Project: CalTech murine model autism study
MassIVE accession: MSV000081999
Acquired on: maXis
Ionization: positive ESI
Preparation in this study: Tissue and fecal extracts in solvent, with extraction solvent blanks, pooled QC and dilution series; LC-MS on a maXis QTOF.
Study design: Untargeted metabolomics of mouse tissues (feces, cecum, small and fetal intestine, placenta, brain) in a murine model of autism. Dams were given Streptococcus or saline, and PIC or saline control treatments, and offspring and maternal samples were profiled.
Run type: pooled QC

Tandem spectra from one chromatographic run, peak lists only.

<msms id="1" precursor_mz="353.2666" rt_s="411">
<mz>353.2667 331.3072 75.0244 351.7607 332.3049 329.1548 313.2865 349.2282 145.1026 217.2044 349.3170 264.2708 153.1594 314.2881 268.1219 97.0401 99.0618 129.0735 163.1149 214.0433 235.1423 269.1298 322.1649 117.0726 121.0678 181.1384 189.1611 293.0120</mz>
<intensity>100 11 5 4 4 4 3 3 3 3 3 3 3 2 2 2 2 2 2 2 2 2 2 2 2 2 2 2</intensity>
</msms>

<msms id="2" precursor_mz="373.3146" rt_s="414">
<mz>373.3160 312.2467 244.0961 317.1826 334.7768 330.2271 121.0354 332.2278 327.0355 291.2003 149.0869 330.2739 86.0942 103.0216 160.9102 121.1010 144.9613 188.8780 313.2175 144.0638 295.1787 227.1001 133.0864 331.2120 321.1866 371.1034</mz>
<intensity>100 11 8 8 8 7 7 7 7 6 6 6 6 6 6 5 5 5 5 5 5 5 4 4 4 3</intensity>
</msms>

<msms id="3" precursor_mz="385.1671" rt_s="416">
<mz>383.1704 385.1638 166.9996 157.0172 189.0002 193.0143 197.0063 142.9846 159.0177 215.0063 169.0167 185.0086 191.0108 203.0182 235.0264 195.0049 246.0322 219.0440 275.0661 187.0016 206.0435 149.0040 201.0024 223.0117 95.1132 272.1052 170.9913 217.0164</mz>
<intensity>100 54 28 24 20 20 19 17 17 16 15 15 15 15 14 14 13 13 12 12 12 12 12 11 11 11 10 10</intensity>
</msms>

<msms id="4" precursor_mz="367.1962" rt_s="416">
<mz>367.1925 365.1352 81.0745 217.1054 285.2226 193.1030 197.0479 231.0551 312.8181 278.1220 109.1008 161.0963 323.2318 329.2596 132.0963 172.1347 241.1643 277.1180 131.0880 147.0802 204.0882 259.1677 225.0814 227.0543 93.0662 175.0736 269.1874 307.0653</mz>
<intensity>100 31 8 8 7 7 7 6 6 6 6 6 6 5 5 5 5 5 5 5 5 5 5 5 4 4 4 4</intensity>
</msms>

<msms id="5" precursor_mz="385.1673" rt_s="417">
<mz>383.1657 385.1649 189.0047 211.0270 140.9829 185.0270 209.0105 231.0695 167.0025 273.0313 205.0285 175.0235 185.0093 156.9922 219.0076 276.0777 215.0278 126.9854 186.9899 202.0154 180.9925 203.0358 287.0602 190.9954 159.0088 174.0049 305.0833 128.9816</mz>
<intensity>100 34 29 28 25 25 22 20 19 16 16 16 16 15 15 15 14 14 14 14 14 14 13 12 12 12 12 11</intensity>
</msms>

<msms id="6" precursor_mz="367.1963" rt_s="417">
<mz>367.1929 169.0180 219.0641 147.1154 365.2502 149.1361 187.1138 323.1401 299.9063 337.2028 205.1230 211.1013 228.0692 87.0435 198.9147 267.0843 267.1219 271.1427 253.0763 365.1318 91.0539 187.0403 249.0849 329.2462 181.0532 233.0733 319.3023 337.2663</mz>
<intensity>100 9 9 9 9 8 8 8 8 8 8 7 7 7 7 7 6 6 6 6 6 6 5 5 5 5 5 5</intensity>
</msms>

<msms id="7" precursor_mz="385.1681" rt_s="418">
<mz>383.1673 331.2180 140.9833 373.7623 385.1653 223.0220 273.1206 240.1840 164.9962 169.0100 213.0206 209.0083 238.0546 277.0766 93.1057 191.0348 222.9880 141.0007 189.0051 175.9806 178.9766 183.1148 206.1053 183.0320 193.0221 179.1787 282.9681 329.2165</mz>
<intensity>100 36 23 23 19 19 18 18 17 17 17 16 16 16 15 14 14 13 13 13 13 13 13 13 13 12 12 12</intensity>
</msms>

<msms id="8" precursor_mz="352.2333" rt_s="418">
<mz>352.2345 331.3068 75.0261 311.1563 332.7979 143.0986 215.1797 182.9872 313.3004 184.0797 323.8672 349.3035 322.9191 118.0764 131.0869 161.0136 210.1537 222.1183 117.0733 298.1328 344.0745 177.1299 295.2756 85.0484 145.1056 164.9174 272.9826 333.2983</mz>
<intensity>100 88 28 23 21 20 18 18 17 17 16 16 15 14 14 14 14 14 13 13 13 12 12 11 11 11 11 11</intensity>
</msms>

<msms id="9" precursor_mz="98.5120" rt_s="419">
<mz>97.0090 80.9382 74.9362</mz>
<intensity>100 97 74</intensity>
</msms>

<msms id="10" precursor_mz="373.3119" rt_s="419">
<mz>373.3136 121.0303 303.2518 117.0727 357.2914 261.0468 175.9975 371.2841 265.2541 295.1158 82.0757 147.0135 95.0837 142.9421 284.2455 163.1056 330.2961 337.2719 356.3440 99.0656 139.9803 330.2527 183.1702 315.2007 301.0461 313.2832 82.9462 263.2148</mz>
<intensity>100 17 15 14 14 14 13 13 13 13 11 11 11 10 10 10 10 9 9 8 8 8 8 8 8 7 7 7</intensity>
</msms>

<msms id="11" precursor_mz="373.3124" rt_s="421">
<mz>373.3113 265.2520 273.1379 131.0908 118.0748 359.7770 162.9489 97.0448 358.9409 295.2800 269.1804 274.0172 339.2923 117.0694 273.2379 333.1027 89.0602 127.0927 224.9148 303.1815 94.0727 249.2443 177.0242 303.2810 163.0004 254.0629 191.1425 355.2970</mz>
<intensity>100 18 17 15 12 12 12 11 11 11 10 10 10 9 9 9 8 8 8 8 8 8 8 8 7 7 7 7</intensity>
</msms>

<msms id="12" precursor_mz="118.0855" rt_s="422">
<mz>118.0865 90.0058 76.9314</mz>
<intensity>100 10 9</intensity>
</msms>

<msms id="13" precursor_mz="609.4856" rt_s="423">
<mz>305.2462 609.4925 287.2382 306.2519 221.1531 304.2601 95.0857 207.1378 121.1032 79.0552 149.0993 303.2310 185.1326 147.1188 191.1410 447.2253 235.1709 327.2295 175.1121 237.1830 123.1181 149.1337 591.4872 177.1652 84.0498 209.1521 243.0500 565.8691</mz>
<intensity>100 42 38 35 22 20 20 19 18 18 16 16 14 13 11 11 10 10 9 9 9 9 9 8 8 8 8 8</intensity>
</msms>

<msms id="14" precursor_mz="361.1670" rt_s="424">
<mz>359.1658 361.1697 155.0011 201.0073 229.0344 157.0173 225.0384 167.0031 160.9830 194.9966 251.0608 191.0342 213.0228 185.0103 221.0051 205.0452 171.0131 193.0150 152.9946 179.0000 163.0713 264.9598 197.0326 237.0804 279.0723 128.9846 189.0258 221.0254</mz>
<intensity>100 79 37 33 29 27 26 23 18 17 17 17 17 16 16 16 16 16 15 15 14 13 12 12 12 12 12 12</intensity>
</msms>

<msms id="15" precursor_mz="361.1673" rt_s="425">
<mz>359.1661 361.1668 189.0064 229.0351 191.0154 185.0067 181.0035 164.9977 225.0373 187.0043 211.0035 158.9931 199.0001 186.9896 135.9852 256.0751 207.0236 251.0490 223.0979 263.1312 323.7115 343.1970 129.0736 166.9998 231.0794 177.0155 217.0433 223.0267</mz>
<intensity>100 81 49 41 29 27 27 24 21 21 19 19 19 18 17 16 16 16 14 14 14 14 13 13 13 13 13 13</intensity>
</msms>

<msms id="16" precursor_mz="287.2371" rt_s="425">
<mz>269.2289 139.0067 268.1942 173.1270 161.1031 189.1609 269.8431 268.3159 143.0843 259.2115 270.2316 185.1308 163.1441 227.1524 187.1499 244.2111 285.1914 220.9404 82.9441 174.9592</mz>
<intensity>100 69 55 51 49 49 49 47 43 43 43 41 39 39 37 37 37 29 27 27</intensity>
</msms>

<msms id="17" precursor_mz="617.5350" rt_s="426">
<mz>617.5358 287.2289 269.2242 600.5150 243.2086 119.0862 383.9793 599.5074 121.0997 140.9828 157.1015 615.4103 95.0150 203.1865 332.0332 301.0651 243.2415 599.5323 245.0811 198.1087 287.1206 131.0857 159.1167 313.7201 543.3742 95.0835 197.2253 439.3701</mz>
<intensity>100 34 27 24 23 22 21 21 19 18 18 18 17 17 16 16 15 15 14 13 13 12 12 12 12 12 12 12</intensity>
</msms>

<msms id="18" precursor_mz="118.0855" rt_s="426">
<mz>118.0848 100.1123 116.0211 75.9457 102.9550</mz>
<intensity>100 10 9 8 6</intensity>
</msms>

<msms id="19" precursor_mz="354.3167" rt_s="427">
<mz>354.3200 331.3035 95.0166 232.1791 332.3593 313.2913 265.2515 287.1572 140.0777 149.0990 315.2942 117.0743 121.0681 121.1066 184.0737 161.0989 109.1006 131.0903 143.1053 230.1419 319.1934 321.2898 231.2066 333.3101 339.2870 349.3082 114.0776 185.1461</mz>
<intensity>100 96 20 19 17 17 14 13 13 12 12 12 12 12 12 11 11 10 10 10 10 10 10 10 10 10 10 10</intensity>
</msms>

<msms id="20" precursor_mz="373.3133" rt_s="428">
<mz>373.3151 357.2960 265.2504 339.2847 133.0896 247.2420 124.0871 282.0663 149.0124 279.1161 359.2980 77.0061 121.1040 181.0208 317.2028 317.2584 283.2641 129.0506 140.9869 209.0452 211.9375 303.1775 346.8720 332.2190 339.2561 369.2913 179.1825 109.0467</mz>
<intensity>100 21 20 9 9 7 7 7 7 6 6 5 5 5 5 5 5 5 5 5 5 5 4 4 4 4 4 3</intensity>
</msms>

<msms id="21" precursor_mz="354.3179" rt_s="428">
<mz>354.3194 331.2980 131.0876 147.0803 332.3097 75.0225 209.0857 133.9801 100.0597 337.2442 270.9268 95.0150 95.0835 222.0540 117.0707 125.1320 324.8236 107.0823 123.0098 173.0717 289.2570 111.0629 135.0876 175.0275 275.2342 352.1733 191.9074 228.2015</mz>
<intensity>100 69 25 21 18 17 14 14 14 13 12 12 12 11 11 10 10 10 10 10 10 9 9 9 9 9 9 9</intensity>
</msms>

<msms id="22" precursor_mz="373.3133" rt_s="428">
<mz>373.3104 265.2520 339.2856 357.3005 331.2190 121.0303 332.2101 334.2786 75.0241 109.1025 226.0448 255.0804 263.1374 284.2616 287.0082 339.0447 341.2250 163.1135 95.0156 183.0274 284.2252 254.8413 337.1974 331.1894 340.2912 124.0886 338.9272</mz>
<intensity>100 37 18 11 10 10 10 9 9 9 9 8 8 8 8 7 6 6 6 6 6 6 6 5 5 4 4</intensity>
</msms>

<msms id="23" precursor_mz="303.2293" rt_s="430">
<mz>303.2308 133.1022 133.9388 113.0600 121.0995 211.0125 200.0083 301.2459 287.0636 287.2176</mz>
<intensity>100 14 14 12 11 10 9 7 6 5</intensity>
</msms>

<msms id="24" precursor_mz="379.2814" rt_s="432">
<mz>379.2823 337.2036 124.9995 339.1664 337.1720 162.9690 336.1599 203.0694 232.0716 309.1096 377.1448 309.2792 313.1636 225.9252 332.1443 361.8723 342.7220 339.1250 338.1666 301.1674</mz>
<intensity>100 11 7 6 6 6 6 6 6 6 6 5 5 5 5 5 4 4 3 3</intensity>
</msms>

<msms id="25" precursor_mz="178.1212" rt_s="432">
<mz>178.1233 119.0470 119.9701 136.0868</mz>
<intensity>100 10 10 8</intensity>
</msms>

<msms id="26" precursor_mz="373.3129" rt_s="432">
<mz>373.3139 368.6876 199.1697 80.0500 173.1369 107.0723 339.2893 235.1746 149.1299 325.9407 312.0977 189.0027 265.2593 283.2275 340.2713 185.0452 285.1828 122.0342 163.1482 193.8800 313.2725 348.9752 153.1250 247.2472 268.3035 335.1581 367.2135 118.0239</mz>
<intensity>100 11 10 7 7 7 7 7 6 6 6 5 5 5 5 5 5 5 5 5 5 5 4 4 4 4 4 4</intensity>
</msms>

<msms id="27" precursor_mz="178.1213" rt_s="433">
<mz>178.1245 119.0503 91.0487 94.8969 153.9349 155.9331 134.9845 118.9677</mz>
<intensity>100 10 10 9 8 8 6 5</intensity>
</msms>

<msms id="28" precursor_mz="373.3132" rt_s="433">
<mz>373.3132 121.0294 326.3070 215.0223 357.2766 358.2670 371.1759 165.1599 265.2376 75.0252 93.0678 339.2951 118.0694 81.0705 262.8856 303.1725 117.0713 237.0439 254.8864 296.2774 300.1569 332.0705 339.2299 370.2531 233.9651 174.9868 330.8530 268.2993</mz>
<intensity>100 11 9 7 7 7 7 7 7 6 6 6 5 5 5 5 5 5 5 5 5 5 4 4 4 4 4 4</intensity>
</msms>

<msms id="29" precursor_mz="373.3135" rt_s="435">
<mz>373.3125 121.0305 101.0419 268.2619 161.1277 194.8904 361.1462 117.0719 331.2347 284.7462 316.0124 83.0217 167.1421 357.3053 132.0897 363.8265 371.2387 301.2493 302.1180 349.0673 364.9063 284.2495 345.1974 231.2155 283.2609 241.8785 329.9186 356.2716</mz>
<intensity>100 14 8 8 7 6 6 6 6 5 5 5 5 5 4 4 4 4 4 4 4 4 4 3 3 3 3 3</intensity>
</msms>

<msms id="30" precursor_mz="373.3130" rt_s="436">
<mz>373.3120 121.0320 313.2840 311.3023 86.9877 331.2673 131.0902 251.1807 314.2922 276.9682 140.0868 103.0201 135.0874 87.0260 118.0744 371.1393 371.2606 99.0599 332.2210 336.9327 207.0825 338.8740 104.0261 147.0809 195.1178 241.0761 118.0273 268.2974</mz>
<intensity>100 16 13 8 7 7 7 7 7 7 6 6 6 6 6 6 6 5 5 5 5 5 4 4 4 4 4 4</intensity>
</msms>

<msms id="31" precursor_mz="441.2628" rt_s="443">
<mz>441.2620 184.0744 419.2599 400.9119 195.9541 235.8737 374.9114 424.8894 372.1160 303.8507 198.9355 411.7707 323.9824 265.1060 398.8183 423.2501 393.9244 208.9781 439.3275 229.1066 437.4061 343.0602</mz>
<intensity>100 25 21 13 12 12 12 11 11 10 9 9 8 8 7 7 7 6 6 6 5 4</intensity>
</msms>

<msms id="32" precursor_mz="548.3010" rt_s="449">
<mz>119.0843 531.2770 532.2748 133.0646 397.2053 120.0910 263.1228 533.2784 235.1366 385.7496 134.0704 285.1762 412.1790 208.9761 336.0563 285.0159 472.2899 504.1759 133.1034 398.2378</mz>
<intensity>100 85 33 27 17 16 11 9 7 6 6 5 5 4 4 4 4 4 4 4</intensity>
</msms>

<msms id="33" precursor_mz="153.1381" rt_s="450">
<mz>153.1394 142.9500 142.9667 143.9707 129.9367</mz>
<intensity>100 14 11 9 7</intensity>
</msms>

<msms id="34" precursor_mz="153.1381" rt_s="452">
<mz>153.1386 83.0617 119.9632</mz>
<intensity>100 17 14</intensity>
</msms>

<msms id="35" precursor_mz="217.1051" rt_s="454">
<mz>217.1060 174.9551 135.9272 155.9666 177.0159 151.9382</mz>
<intensity>100 17 7 7 7 5</intensity>
</msms>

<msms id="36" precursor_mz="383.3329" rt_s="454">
<mz>161.1323 127.1145 311.1911 203.1908 331.2062 365.2815 157.1011 329.2018 115.0576 113.1320 271.2058 325.2900 328.2699 242.2673 175.1507 202.1708 243.2254 125.1322 150.1388 352.2661 366.2519 272.1038 147.1172 217.1957 229.1601 255.2129 163.0527 81.0707</mz>
<intensity>100 81 70 61 61 61 60 60 57 56 54 54 53 50 46 46 46 43 43 40 40 39 37 37 37 37 36 34</intensity>
</msms>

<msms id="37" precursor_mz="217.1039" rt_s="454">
<mz>217.1049 192.9662 151.9381 195.0106 83.9701 116.9854 133.9182 133.9347 155.9799 194.9672 176.9572</mz>
<intensity>100 6 5 4 4 3 3 3 3 3 2</intensity>
</msms>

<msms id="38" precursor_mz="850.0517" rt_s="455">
<mz>807.9976 283.9980 809.0114 305.9703 832.4732 549.4818 695.4445 563.9582 722.4459 184.0720 332.0139 792.9868 834.5172 265.2751 450.2875 390.7484 265.9857 87.0417 266.9958 284.9952 493.2612 519.7297 520.3093 797.4291 790.2793 227.9553 550.5010 728.5116</mz>
<intensity>100 30 20 19 17 15 15 14 14 13 13 12 12 12 12 11 11 11 10 10 10 10 10 10 10 9 9 9</intensity>
</msms>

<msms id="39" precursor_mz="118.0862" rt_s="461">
<mz>118.0856 112.9540</mz>
<intensity>100 6</intensity>
</msms>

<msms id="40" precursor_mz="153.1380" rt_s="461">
<mz>153.1390 129.9636 110.0206 115.9625</mz>
<intensity>100 13 9 9</intensity>
</msms>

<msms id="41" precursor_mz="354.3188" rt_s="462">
<mz>354.3196 331.2998 332.3054 349.3142 117.0728 75.0268 131.0887 313.2819 113.0762 230.1459 93.0374 203.1838 257.2289 351.8856 95.0147 147.0872 209.1569 83.0863 137.0632 328.0933 109.1013 297.8591 330.1628 245.0683 335.8358 103.0211 330.7681 99.1184</mz>
<intensity>100 72 20 18 13 12 10 10 8 7 7 7 7 7 6 6 6 6 6 6 6 6 6 6 6 5 5 5</intensity>
</msms>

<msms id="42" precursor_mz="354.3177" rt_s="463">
<mz>354.3197 331.3061 313.2934 147.0832 95.0145 332.3138 350.3150 149.1013 139.1465 333.3044 349.3093 131.0871 107.0541 117.0759 132.0929 191.1844 87.0924 75.0271 307.2529 135.0787 85.0429 131.0578 184.0701 129.0743 260.0114 121.0297 216.1266 222.0475</mz>
<intensity>100 58 30 14 11 10 10 8 8 8 8 8 7 7 7 7 6 6 6 6 6 6 5 5 5 5 5 5</intensity>
</msms>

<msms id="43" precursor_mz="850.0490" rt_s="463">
<mz>808.0079 305.9841 478.3294 850.0439 809.0011 283.9963 563.9582 206.7964 549.4874 277.9700 833.4612 133.0925 388.2059 212.9112 692.6096 297.9298 791.4498 832.4761 807.8656 87.0449 164.9294 307.0141 314.0355 386.2714 629.1680 240.1040 266.9881 667.0721</mz>
<intensity>100 54 40 35 32 30 22 19 19 18 18 17 14 14 14 13 13 13 12 11 11 11 11 11 11 11 11 11</intensity>
</msms>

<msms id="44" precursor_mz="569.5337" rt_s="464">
<mz>569.5306 317.2509 553.5095 236.1562 77.0053 243.0740 78.0106 331.2985 267.2489 148.0887 330.7906 560.6392 75.0261 123.1160 551.2136 117.0765 132.0729 551.5248 555.4034 109.0480 117.0350 323.0290 533.4495 121.0629 182.9957 315.1503 151.9868 446.2152</mz>
<intensity>100 4 4 4 3 3 3 3 3 3 3 2 2 2 2 2 2 2 2 2 2 2 2 2 2 2 2 2</intensity>
</msms>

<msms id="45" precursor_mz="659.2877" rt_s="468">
<mz>659.2864 639.3091 582.2520 638.3094 657.5800 621.4674 127.1456 583.2511 135.0866 401.2543 223.0103 97.1004 146.0883 561.1564 543.2140 349.8490 374.9784 570.1276 238.1552 372.1090 195.9226 242.2324 471.7130 627.5360 392.3133 588.7943 657.4420 373.1969</mz>
<intensity>100 17 13 9 6 5 5 5 4 4 4 4 3 3 3 3 3 3 3 3 3 3 3 3 3 3 3 3</intensity>
</msms>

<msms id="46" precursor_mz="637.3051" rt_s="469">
<mz>637.3016 581.2407 337.0237 582.2464 525.1750 581.1909 225.1492 526.1848 581.3162 117.0902 395.0842 504.3569 239.0561 303.1254 280.1451 453.2890 581.0912 577.9063 107.9649 378.8218 523.5821 571.1974 190.1677 154.1277 279.1626 387.1999 260.9979 577.3448</mz>
<intensity>100 52 19 14 11 9 7 7 5 5 5 5 5 5 4 4 4 4 4 4 4 4 3 3 3 3 3 3</intensity>
</msms>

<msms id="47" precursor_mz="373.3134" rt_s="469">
<mz>373.3121 121.0286 357.2812 331.2183 132.9932 279.1541 169.9580 271.1076 290.7861 356.2551 355.6690 368.2883 193.1619 355.1639 371.2833 308.8518 289.9848 303.1839 123.1194 353.1785 279.2462 356.3181 105.9792 183.0660 360.1987</mz>
<intensity>100 18 16 14 12 11 11 10 10 10 10 10 9 9 9 8 8 8 8 7 7 6 6 6 5</intensity>
</msms>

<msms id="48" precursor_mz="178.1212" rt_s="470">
<mz>178.1234 119.0490 153.9123 159.9711 116.9621 135.9280 153.9353</mz>
<intensity>100 28 11 11 10 10 10</intensity>
</msms>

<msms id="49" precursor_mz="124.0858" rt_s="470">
<mz>124.0856 79.0529</mz>
<intensity>100 5</intensity>
</msms>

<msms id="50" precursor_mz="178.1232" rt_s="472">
<mz>178.1248 119.0470 118.9668 120.0545 131.9709</mz>
<intensity>100 23 14 8 8</intensity>
</msms>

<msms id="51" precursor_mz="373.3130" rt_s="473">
<mz>373.3159 117.0747 303.1708 131.0882 175.8873 315.1865 269.2617 319.1885 248.1253 135.0854 371.1642 225.1971 285.0070 367.1971 357.2456 121.0284 156.0456 285.8806 358.2827 161.0219 208.0420 280.2747</mz>
<intensity>100 13 9 8 8 8 7 7 7 6 6 6 6 6 5 5 5 5 5 4 4 4</intensity>
</msms>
